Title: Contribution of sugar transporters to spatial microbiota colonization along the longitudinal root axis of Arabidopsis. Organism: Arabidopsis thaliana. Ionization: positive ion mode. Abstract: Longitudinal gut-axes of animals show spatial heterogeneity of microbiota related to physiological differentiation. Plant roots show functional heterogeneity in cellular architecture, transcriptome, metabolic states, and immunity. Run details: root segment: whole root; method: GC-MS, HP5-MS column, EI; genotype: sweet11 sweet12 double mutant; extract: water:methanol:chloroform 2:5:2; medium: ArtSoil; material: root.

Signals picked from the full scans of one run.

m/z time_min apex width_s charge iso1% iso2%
216.1 9.60 1.0e4 1 - - -
117.0 9.60 7.8e3 2 - - -
132.0 9.60 7.4e3 2 - - -
114.1 9.60 7.0e3 1 - - -
101.0 9.60 6.1e3 2 - - -
190.0 9.60 5.1e3 2 - - -
115.0 9.60 4.3e3 2 - - -
221.1 9.60 4.2e3 2 - - -
191.0 9.60 3.4e3 2 1 21 -
217.1 9.60 3.4e3 2 - - -
102.0 9.60 3.1e3 1 - - -
172.1 9.60 2.8e3 1 - - -
163.0 9.60 2.8e3 2 - - -
70.0 9.60 2.3e3 2 - - -
118.0 9.60 2.2e3 2 - - -
144.0 9.60 2.1e3 2 - - -
88.0 9.60 1.5e3 1 - - -
129.0 9.60 1.5e3 2 - - -
306.1 9.61 1.4e4 1 1 25 15
103.0 9.61 5.3e3 2 1 15 -
173.1 9.61 2.3e3 2 - - -
86.0 9.61 2.3e3 2 - - -
158.0 9.61 1.7e3 2 - - -
184.9 9.62 1.9e3 2 - - -
266.9 9.64 4.6e3 2 1 27 22
221.1 9.65 1.3e4 2 1 24 13
281.0 9.65 6.1e3 2 1 28 23
355.1 9.65 5.4e3 1 1 36 29
443.2 9.65 4.0e3 1 1 45 -
230.0 9.65 1.7e3 2 - - -
255.0 9.66 1.6e3 2 1 27 21
129.0 9.67 1.8e3 2 - - -
116.0 9.76 1.5e3 2 - - -
247.0 9.76 2.4e3 2 1 29 14
95.0 9.79 2.4e3 2 - - -
136.0 9.79 1.8e3 2 - - -
93.0 9.80 2.0e3 2 - - -
240.1 9.80 3.6e3 1 1 26 9
221.1 9.81 1.2e4 2 1 23 14
355.0 9.81 4.5e3 2 1 34 22
282.0 9.81 2.1e3 2 - - -
281.0 9.82 6.0e3 2 - - -
266.9 9.82 4.5e3 2 1 30 19
443.1 9.82 2.8e3 2 1 40 -
306.1 9.82 2.6e3 1 1 33 17
117.1 9.82 5.3e3 2 - - -
185.0 9.83 1.6e3 2 - - -
111.1 9.83 4.6e3 1 1 15 -
219.0 9.83 2.1e3 1 - - -
145.1 9.83 1.1e4 1 - - -
103.0 9.83 2.9e3 2 - - -
303.1 9.83 1.7e3 2 1 26 -
146.1 9.84 2.3e3 2 - - -
143.0 9.84 2.1e3 3 - - -
171.0 9.89 2.2e3 3 - - -
130.0 9.90 1.0e4 2 - - -
131.0 9.90 9.1e3 2 - - -
103.0 9.90 3.8e3 2 - - -
159.1 9.90 1.6e3 2 - - -
129.0 9.90 1.2e4 2 - - -
100.0 9.90 1.1e4 2 - - -
203.1 9.90 9.4e3 2 - - -
293.1 9.90 9.4e3 2 - - -
202.0 9.90 7.9e3 2 - - -
320.2 9.90 7.3e3 1 1 29 12
133.0 9.90 7.2e3 2 - - -
132.0 9.90 5.0e3 2 - - -
102.0 9.90 4.3e3 1 - - -
204.0 9.90 3.9e3 1 - - -
294.1 9.90 3.8e3 1 1 22 -
230.1 9.90 3.2e3 1 - - -
191.0 9.90 2.7e3 2 - - -
115.0 9.90 2.7e3 2 - - -
174.0 9.90 2.2e3 1 - - -
146.0 9.90 2.2e3 2 - - -
172.0 9.90 2.0e3 2 - - -
186.0 9.90 1.8e3 2 - - -
160.0 9.90 1.7e3 2 - - -
231.0 9.90 1.7e3 2 - - -
114.0 9.90 3.1e3 2 - - -
86.0 9.90 2.7e3 2 - - -
84.0 9.90 1.9e3 2 - - -
158.0 9.90 1.6e3 2 - - -
85.1 9.91 4.5e3 2 - - -
113.1 9.91 1.9e3 2 - - -
217.1 9.91 1.6e3 2 - - -
71.1 9.91 6.3e3 1 - - -
87.0 9.91 4.2e3 2 - - -
70.1 9.91 2.1e3 2 - - -
154.1 9.91 2.1e3 1 - - -
99.0 9.91 2.1e3 2 - - -
98.0 9.91 1.6e3 2 - - -
228.1 9.91 5.9e3 2 1 21 -
89.0 9.91 3.7e3 2 - - -
83.0 9.91 3.4e3 2 - - -
97.0 9.91 2.8e3 2 - - -
157.0 9.91 2.5e3 2 - - -
173.0 9.91 1.9e3 2 - - -
142.1 9.93 3.2e3 2 - - -
268.0 9.93 1.6e3 2 1 30 -
